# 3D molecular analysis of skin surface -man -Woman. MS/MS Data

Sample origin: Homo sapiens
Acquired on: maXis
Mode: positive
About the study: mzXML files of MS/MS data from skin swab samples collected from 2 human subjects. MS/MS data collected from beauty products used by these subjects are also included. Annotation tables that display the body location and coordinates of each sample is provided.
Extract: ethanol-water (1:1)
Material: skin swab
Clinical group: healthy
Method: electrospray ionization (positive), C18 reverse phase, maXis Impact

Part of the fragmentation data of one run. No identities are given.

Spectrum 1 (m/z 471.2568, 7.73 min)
[111.8486,824] | [122.9251,628] | [173.1299,745] | [196.0789,706] | [228.1326,725] | [234.0709,628] | [307.9616,863] | [327.2952,608] | [335.2051,745] | [356.8464,666] | [361.0048,765] | [377.9217,628] | [409.7898,883] | [413.3222,804] | [425.2611,980] | [433.2471,686] | [437.2243,1000] | [467.4904,588] | [469.2476,686] | [469.3587,784] | [469.5709,706] | [471.2545,706]

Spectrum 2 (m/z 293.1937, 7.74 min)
[85.8846,96] | [91.1257,108] | [94.8907,132] | [136.0590,132] | [140.1089,111] | [148.9402,79] | [160.1354,1000] | [160.1733,175] | [161.1413,132] | [251.1278,111] | [254.9326,99] | [257.9888,146] | [273.2165,310] | [274.2309,85]

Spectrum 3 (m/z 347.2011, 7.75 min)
[135.1161,979] | [227.1030,750] | [257.2464,1000] | [273.0625,730] | [305.9362,730] | [345.0777,750] | [345.1072,271] | [345.1664,792] | [345.2256,500] | [345.3328,958]

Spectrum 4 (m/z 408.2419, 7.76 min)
[135.0004,435] | [206.1587,304] | [211.1979,104] | [220.1665,330] | [221.1774,400] | [250.1809,1000] | [268.0512,148] | [321.0684,304] | [324.2497,330] | [347.9040,200] | [348.2604,235] | [362.2955,339] | [364.8643,278] | [365.1457,78] | [406.2167,513] | [406.3005,322] | [406.3259,452] | [406.7262,383] | [408.2406,252]

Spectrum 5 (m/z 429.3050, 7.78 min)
[145.1157,247] | [213.1425,135] | [226.9588,81] | [227.9552,72] | [257.1837,166] | [273.0555,211] | [281.2314,130] | [309.2758,197] | [317.2143,170] | [319.0742,220] | [324.3280,197] | [368.0828,233] | [387.1416,148] | [391.7048,67] | [412.3757,157] | [425.0597,135] | [426.3079,193] | [426.9337,332] | [427.1978,148] | [427.3003,1000] | [427.3336,332] | [427.3933,130]

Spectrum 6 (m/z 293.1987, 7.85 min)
[123.0112,127] | [135.8967,171] | [138.0907,187] | [140.1044,139] | [141.1285,127] | [144.8739,155] | [160.1358,1000] | [161.1384,127] | [198.0821,210] | [224.1588,24] | [225.0684,187] | [226.9568,155] | [242.8904,147] | [249.1516,143] | [259.2403,119] | [273.2247,218] | [274.2246,147] | [291.2044,226]

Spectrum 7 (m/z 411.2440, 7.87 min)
[132.9894,807] | [136.0776,930] | [236.8986,614] | [239.1797,649] | [251.2445,649] | [277.2014,719] | [283.0566,579] | [285.0790,1000] | [305.3133,684] | [307.3403,509] | [311.2881,702] | [320.9540,509] | [341.1958,438] | [343.2242,772] | [344.9074,544] | [352.0098,649] | [356.3879,877] | [371.1475,789] | [372.2102,667] | [380.2852,596] | [409.2985,596] | [409.3911,579]

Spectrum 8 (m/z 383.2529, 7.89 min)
[176.9234,259] | [212.2022,229] | [230.0239,267] | [245.2309,244] | [254.9197,313] | [315.0120,313] | [315.7557,465] | [319.2341,237] | [321.0144,229] | [321.3211,427] | [335.2194,252] | [338.3383,1000] | [339.3473,572] | [340.3397,259] | [359.9466,320] | [360.2373,252] | [362.2002,374] | [370.1818,534] | [373.8011,374] | [381.0537,252] | [381.2592,244] | [381.2958,679]

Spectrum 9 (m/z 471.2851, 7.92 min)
[95.0515,631] | [141.1329,535] | [155.1030,643] | [166.0939,595] | [184.8909,405] | [221.1416,500] | [270.9780,1000] | [286.7141,762] | [303.0952,321] | [391.7205,416] | [400.8195,274] | [405.9835,321] | [422.2049,488] | [429.2259,369] | [469.2084,535] | [469.3825,524]

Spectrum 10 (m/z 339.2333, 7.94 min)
[84.0375,298] | [89.9931,723] | [120.0124,393] | [121.9473,128] | [129.9819,574] | [154.9617,511] | [207.2197,479] | [239.9926,532] | [247.2448,298] | [271.9778,330] | [277.1315,287] | [304.3157,468] | [309.1951,532] | [335.7295,287] | [336.2985,309] | [337.1106,266] | [339.2311,1000]

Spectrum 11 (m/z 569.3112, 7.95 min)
[114.9847,1000] | [199.1726,879] | [213.2121,552] | [226.9526,741] | [247.2417,724] | [267.2593,638] | [279.1659,535] | [294.9432,862] | [354.1556,690] | [362.9085,604] | [391.1926,535] | [399.2472,741] | [466.1268,759] | [493.0741,535] | [503.8122,707] | [513.5109,586] | [544.9954,896] | [548.3361,655] | [549.5109,535] | [555.4044,759] | [567.3851,638] | [569.3130,535]

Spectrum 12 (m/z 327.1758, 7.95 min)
[117.9699,942] | [122.1033,904] | [132.9732,942] | [134.9007,884] | [163.1449,788] | [168.1570,904] | [178.1615,827] | [201.0361,538] | [212.0514,961] | [262.2215,615] | [266.2596,1000] | [267.2726,923] | [280.9609,711] | [284.2929,846] | [285.2767,654] | [285.7846,519] | [286.8824,346] | [325.2064,481] | [325.2351,807] | [325.2603,961]

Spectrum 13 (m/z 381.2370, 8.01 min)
[126.0935,581] | [135.1206,839] | [150.0374,1000] | [152.9963,581] | [158.9582,468] | [170.7996,500] | [178.9781,436] | [204.2458,436] | [215.0352,726] | [243.9457,823] | [249.1167,645] | [249.9906,710] | [254.2467,355] | [284.1490,726] | [313.0530,597] | [317.3668,419] | [341.2380,678] | [341.8098,790] | [361.2088,516] | [372.9707,436] | [379.1451,436] | [379.2281,613]

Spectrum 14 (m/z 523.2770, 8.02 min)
[117.0295,387] | [142.9640,369] | [158.8453,396] | [165.0212,315] | [225.9856,369] | [248.0155,333] | [284.1758,306] | [298.3522,396] | [365.7844,351] | [412.4688,396] | [423.3016,288] | [455.9496,279] | [476.3523,306] | [479.2711,487] | [483.2437,333] | [488.3271,369] | [489.8146,432] | [490.3829,306] | [499.3160,612] | [505.2253,432] | [521.3459,1000] | [521.6107,451]

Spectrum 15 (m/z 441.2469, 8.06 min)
[107.0914,530] | [109.1065,482] | [116.9240,615] | [184.8909,434] | [229.1977,434] | [230.2020,434] | [248.8654,410] | [261.1851,518] | [271.1484,398] | [272.1389,687] | [275.0684,687] | [289.2198,1000] | [296.9187,470] | [359.0071,699] | [382.3017,337] | [383.3802,615] | [399.2554,458] | [408.7669,349] | [415.2904,530] | [438.7691,422] | [439.3145,422] | [441.2525,482]

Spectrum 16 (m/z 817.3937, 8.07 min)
[226.9512,164] | [283.1167,164] | [309.1219,150] | [330.0151,157] | [351.2558,135] | [389.2000,135] | [461.3362,146] | [474.9416,172] | [612.9110,164] | [749.5371,1000] | [750.5403,361] | [751.5610,131] | [753.1251,201] | [754.4582,139] | [763.5535,131] | [765.8207,212] | [773.5444,142] | [794.3770,252] | [813.7314,153] | [814.5150,197] | [815.5086,201] | [817.3856,139]

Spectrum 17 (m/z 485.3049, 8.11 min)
[118.1301,691] | [133.9827,854] | [137.1335,600] | [158.1039,964] | [173.0069,545] | [236.9292,672] | [254.0026,818] | [304.9136,636] | [323.2219,873] | [334.1713,527] | [342.9773,618] | [349.8812,563] | [367.3543,709] | [381.3260,672] | [421.9600,636] | [423.3182,455] | [427.3155,709] | [450.8016,455] | [453.1624,1000] | [482.2165,636] | [482.2733,491] | [483.2309,563]

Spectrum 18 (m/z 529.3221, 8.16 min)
[122.8457,571] | [187.1438,529] | [194.9882,543] | [201.1691,743] | [213.1050,571] | [243.1230,629] | [261.1501,771] | [291.6993,557] | [311.2884,614] | [325.9324,629] | [369.7728,529] | [389.8054,557] | [390.3202,614] | [436.7047,700] | [463.2023,686] | [465.3677,600] | [476.3832,629] | [481.2035,715] | [509.2550,629] | [523.9545,814] | [526.4490,543] | [527.4130,1000]

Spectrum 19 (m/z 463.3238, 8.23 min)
[128.9586,549] | [133.0846,412] | [135.0072,392] | [177.1115,794] | [284.8875,353] | [285.2907,284] | [358.3459,402] | [383.2168,343] | [393.2188,441] | [397.2144,284] | [397.3188,1000] | [397.3493,343] | [397.3890,314] | [414.3260,480] | [419.3701,373] | [420.3712,333] | [423.2976,255] | [433.2512,363] | [461.2082,343] | [461.2953,451] | [461.4561,412] | [463.3180,343]

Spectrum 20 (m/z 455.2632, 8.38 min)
[135.0049,880] | [164.9317,780] | [203.1834,800] | [233.0488,680] | [242.1555,820] | [252.8809,820] | [290.0800,680] | [300.1024,780] | [303.3551,720] | [309.3144,960] | [309.8921,820] | [319.9848,880] | [386.9772,841] | [405.4264,720] | [413.2612,640] | [417.3084,860] | [419.2415,780] | [421.3753,640] | [452.2220,1000] | [452.3066,820] | [453.2043,740] | [453.2932,760]

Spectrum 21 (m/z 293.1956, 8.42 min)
[110.0335,106] | [116.8402,84] | [140.0383,72] | [142.1253,113] | [155.0486,97] | [158.9696,127] | [160.1367,1000] | [161.1377,199] | [161.1560,113] | [167.1086,41] | [226.9589,91] | [237.8398,27] | [250.1512,91] | [251.1026,79] | [264.1557,113] | [265.8953,77] | [273.2149,61] | [274.2101,106] | [291.1250,102] | [291.1556,54]

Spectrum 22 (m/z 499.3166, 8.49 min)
[77.0547,275] | [207.1741,354] | [226.9570,1000] | [228.1176,307] | [317.8918,260] | [340.9937,386] | [351.1329,472] | [362.9245,291] | [364.9628,244] | [382.3291,339] | [389.1806,449] | [392.7849,244] | [414.2653,339] | [420.7467,299] | [452.2984,456] | [458.9503,307] | [461.0160,346] | [465.3286,425] | [496.5053,354] | [496.8335,291] | [497.2527,228] | [497.4192,299]

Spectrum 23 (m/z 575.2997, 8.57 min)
[132.9961,592] | [233.1854,684] | [233.9031,671] | [317.1705,855] | [346.2238,882] | [348.1370,579] | [371.9755,552] | [400.1462,605] | [434.3821,579] | [449.1671,566] | [466.3373,618] | [498.4220,842] | [508.9440,618] | [509.0382,474] | [510.3269,710] | [569.6625,579] | [571.6972,618] | [572.8540,579] | [572.9064,697] | [573.2684,723] | [573.4267,1000] | [573.4638,487]

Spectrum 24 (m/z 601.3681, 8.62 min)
[135.0026,631] | [162.9113,860] | [174.8464,807] | [270.9813,666] | [330.0151,561] | [349.2187,1000] | [398.1270,842] | [412.3515,790] | [413.3785,596] | [468.8981,561] | [518.3206,649] | [520.8063,684] | [532.3548,737] | [576.3654,895] | [582.4968,1000] | [597.8921,737] | [597.9201,631] | [598.4094,772] | [598.8868,702] | [599.3110,579] | [599.3792,561] | [599.4578,842]

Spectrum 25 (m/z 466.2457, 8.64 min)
[135.0000,314] | [183.0042,371] | [219.0778,381] | [243.9424,333] | [260.9471,267] | [264.9257,248] | [270.9778,362] | [297.0728,390] | [353.8562,314] | [386.9652,229] | [395.3086,343] | [400.9389,371] | [420.3585,229] | [423.3399,457] | [431.2772,314] | [448.8257,457] | [456.3571,276] | [463.2885,1000] | [463.3599,314] | [463.7872,486] | [464.2213,400] | [464.3027,390]

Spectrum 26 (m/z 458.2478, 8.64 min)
[107.0872,613] | [144.0771,800] | [253.2828,373] | [264.1942,400] | [306.9737,320] | [344.2273,480] | [345.2433,587] | [376.0164,453] | [389.9421,387] | [393.2144,613] | [415.2659,320] | [422.2982,720] | [423.3463,547] | [434.2163,827] | [441.0895,573] | [442.1685,227] | [447.3767,653] | [455.3320,1000] | [455.4181,800] | [456.3300,427]

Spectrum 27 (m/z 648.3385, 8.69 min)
[135.0072,862] | [200.0415,738] | [226.8839,662] | [226.9528,769] | [242.9211,754] | [264.9583,693] | [265.9731,708] | [270.9748,754] | [271.9879,708] | [363.3109,754] | [394.7394,785] | [404.9417,677] | [536.2694,738] | [578.3834,1000] | [612.5712,677] | [632.5308,631] | [639.3456,800] | [644.9084,646] | [645.4508,677] | [645.4834,693] | [645.7787,631] | [646.4357,831]

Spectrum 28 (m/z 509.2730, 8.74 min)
[123.1171,446] | [167.0752,533] | [196.9214,380] | [239.1921,533] | [270.9835,717] | [271.0798,478] | [303.9484,326] | [315.0069,369] | [341.3430,315] | [363.3074,522] | [375.8318,359] | [381.2911,391] | [439.1281,380] | [443.3877,380] | [447.8152,457] | [498.3708,826] | [498.7562,435] | [499.3519,522] | [506.4743,413] | [507.1716,489] | [507.3358,1000]

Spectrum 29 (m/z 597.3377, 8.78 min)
[211.1831,325] | [237.9962,258] | [335.1940,270] | [352.0059,307] | [375.0064,270] | [381.1587,319] | [391.9012,270] | [409.3248,276] | [448.1771,343] | [451.3655,1000] | [452.3839,307] | [460.8928,252] | [469.3828,619] | [475.3321,307] | [506.9148,276] | [541.4385,258] | [562.8631,264] | [572.9499,258] | [575.6682,282] | [580.4670,282] | [582.2903,307] | [595.3787,632]

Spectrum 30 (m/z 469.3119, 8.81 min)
[186.0754,1000] | [190.2161,646] | [209.0373,538] | [265.9610,692] | [271.2699,615] | [303.1164,646] | [304.9380,585] | [313.9799,585] | [392.2607,846] | [394.8425,692] | [411.0921,800] | [416.1957,800] | [435.0759,538] | [436.1890,554] | [437.0331,569] | [459.2703,538] | [466.5467,508] | [466.8282,600] | [467.1035,862] | [467.3292,600] | [467.3593,662] | [467.8091,662]

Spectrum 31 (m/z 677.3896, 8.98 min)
[110.1442,449] | [133.9919,469] | [135.0050,765] | [142.1681,531] | [170.8959,551] | [171.0651,418] | [217.1591,459] | [254.8914,428] | [270.9861,724] | [333.9422,510] | [381.2989,510] | [391.3666,428] | [393.0060,439] | [395.3212,408] | [401.9723,428] | [404.9233,592] | [406.9630,887] | [474.9511,1000] | [475.9619,408] | [560.8778,561] | [623.3013,469] | [633.4276,449]

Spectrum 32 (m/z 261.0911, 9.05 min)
[94.9779,72] | [109.9792,397] | [129.0174,386] | [135.0026,578] | [145.1182,530] | [167.2141,578] | [185.8175,313] | [187.0596,651] | [201.0984,397] | [210.9172,470] | [213.0235,735] | [218.8778,795] | [242.1557,410] | [256.8808,337] | [258.0910,422] | [259.0883,1000] | [259.1118,422]

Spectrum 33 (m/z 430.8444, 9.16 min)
[120.0760,129] | [226.9539,1000] | [227.9526,88] | [236.0390,85] | [261.1278,140] | [287.9628,80] | [292.9243,106] | [293.9948,111] | [294.9372,85] | [311.2991,78] | [312.2970,103] | [361.0468,83] | [361.3456,88] | [362.9244,132] | [393.3930,103] | [397.7387,101] | [411.3589,83] | [414.3793,85] | [415.2629,83] | [416.2448,93] | [428.2297,119] | [428.3557,106]

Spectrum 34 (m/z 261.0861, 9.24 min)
[80.0330,612] | [108.9810,939] | [130.0371,1000] | [154.0370,449] | [179.0547,674] | [230.1809,857] | [238.2587,245] | [258.2176,449] | [258.8864,204] | [259.1747,224] | [259.2003,653] | [259.2388,775] | [259.3189,490]

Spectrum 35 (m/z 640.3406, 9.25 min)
[224.2498,708] | [261.0429,754] | [271.0773,677] | [272.2649,646] | [385.3228,815] | [437.3373,723] | [469.4782,723] | [504.1520,754] | [504.3398,769] | [506.0621,769] | [526.8724,877] | [562.0522,677] | [569.5229,785] | [580.2554,846] | [589.6326,1000] | [603.6778,677] | [605.5914,661] | [621.0191,754] | [621.6293,692] | [622.6024,908] | [637.9171,677] | [638.6304,692]

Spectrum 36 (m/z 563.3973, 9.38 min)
[90.9794,354] | [117.0942,473] | [197.2247,827] | [226.9517,1000] | [250.9481,436] | [270.9807,655] | [294.9430,809] | [313.3106,436] | [314.3043,364] | [356.9366,418] | [359.0187,455] | [360.0374,418] | [362.9255,709] | [406.9547,446] | [430.9147,591] | [526.8459,518] | [529.3108,518] | [560.8964,400] | [561.3990,800] | [561.7073,373] | [561.7781,400] | [561.8677,373]

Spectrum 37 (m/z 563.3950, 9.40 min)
[87.0132,232] | [117.0907,486] | [135.0073,243] | [185.0372,243] | [197.2259,392] | [212.0315,232] | [226.9495,442] | [235.1744,249] | [255.2823,260] | [268.2597,271] | [270.9914,287] | [271.1650,265] | [294.9385,431] | [317.2430,293] | [362.9271,1000] | [430.9060,569] | [449.8473,243] | [498.8851,238] | [560.4160,260] | [561.4049,309] | [561.4859,254] | [561.7170,276]

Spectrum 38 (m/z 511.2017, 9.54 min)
[91.0571,281] | [142.9399,1000] | [184.8961,268] | [226.9506,250] | [264.2748,238] | [270.9828,219] | [271.3217,232] | [303.9547,207] | [304.9025,226] | [309.9934,299] | [311.0172,305] | [405.9068,238] | [463.8008,232] | [469.3199,232] | [479.8281,372] | [486.2792,250] | [494.4801,213] | [508.3254,274] | [508.6161,396] | [508.7687,226] | [509.3434,219] | [509.5807,250]

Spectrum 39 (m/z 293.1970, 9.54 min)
[96.8740,114] | [98.0980,102] | [116.9841,133] | [124.1137,111] | [140.1181,107] | [142.1227,77] | [158.9659,213] | [160.1351,1000] | [160.1614,87] | [161.1405,218] | [161.8106,70] | [190.9876,80] | [226.9521,288] | [255.1006,99] | [273.2205,82] | [273.2333,99] | [274.2370,111] | [275.2199,94] | [291.1313,82] | [293.1983,114]

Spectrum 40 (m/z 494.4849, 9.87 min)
[176.0670,264] | [226.9536,1000] | [226.9769,239] | [242.2991,301] | [243.2931,270] | [270.3118,515] | [271.3419,362] | [294.9369,264] | [297.3511,270] | [300.3475,239] | [315.2894,251] | [356.7938,258] | [357.1547,301] | [359.1771,239] | [388.8510,221] | [441.2197,301] | [447.7772,337] | [455.3211,264] | [458.2600,350] | [491.2648,245] | [491.2942,221] | [491.3310,331]

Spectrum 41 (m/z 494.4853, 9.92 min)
[132.9846,429] | [153.9624,324] | [226.9523,1000] | [240.2761,514] | [242.2791,333] | [268.2982,448] | [270.3143,438] | [271.1513,438] | [271.3250,543] | [277.8042,333] | [288.9352,314] | [298.3511,391] | [307.3572,448] | [352.3153,352] | [406.9379,400] | [425.1331,333] | [431.1447,391] | [450.4754,343] | [491.2815,362] | [491.4006,352] | [491.7227,333] | [492.1243,352]

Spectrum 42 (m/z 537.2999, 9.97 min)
[129.9924,604] | [197.9923,479] | [226.9529,375] | [263.2993,521] | [268.9576,365] | [270.3267,396] | [270.9716,490] | [339.1259,500] | [401.9318,386] | [404.9014,386] | [420.1551,396] | [458.9546,552] | [469.9203,406] | [507.7917,448] | [513.2863,469] | [519.5223,365] | [534.5936,375] | [534.9111,427] | [535.2471,1000] | [535.3265,511] | [535.4031,511] | [535.4196,448]

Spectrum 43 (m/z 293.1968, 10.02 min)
[102.1118,280] | [124.0838,376] | [140.1136,204] | [142.1277,280] | [158.9642,548] | [160.1343,1000] | [161.1358,299] | [209.1293,70] | [226.9583,242] | [273.2103,229] | [274.2243,198] | [291.1827,146]

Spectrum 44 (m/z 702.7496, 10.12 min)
[90.9771,148] | [113.1348,155] | [120.0060,175] | [129.9888,148] | [158.9651,364] | [160.9690,162] | [226.9494,475] | [266.7459,192] | [304.3540,158] | [362.9294,569] | [430.9138,1000] | [432.9030,151] | [498.8355,151] | [498.8906,293] | [502.9463,148] | [574.3365,155] | [588.8922,158] | [632.2752,192] | [676.1025,168] | [698.9456,178] | [699.0073,162] | [699.0383,306]

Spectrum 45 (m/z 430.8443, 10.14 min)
[158.9517,342] | [181.8260,133] | [206.2590,86] | [224.9216,153] | [225.0142,106] | [226.9359,1000] | [227.0095,69] | [227.2734,61] | [227.9350,189] | [228.9414,78] | [229.2185,89] | [294.9164,92] | [295.0668,89] | [332.1429,103] | [362.8911,147] | [398.2261,81] | [407.1948,108] | [415.2206,89] | [428.2768,186] | [429.1009,67] | [429.1446,136] | [429.2410,89]
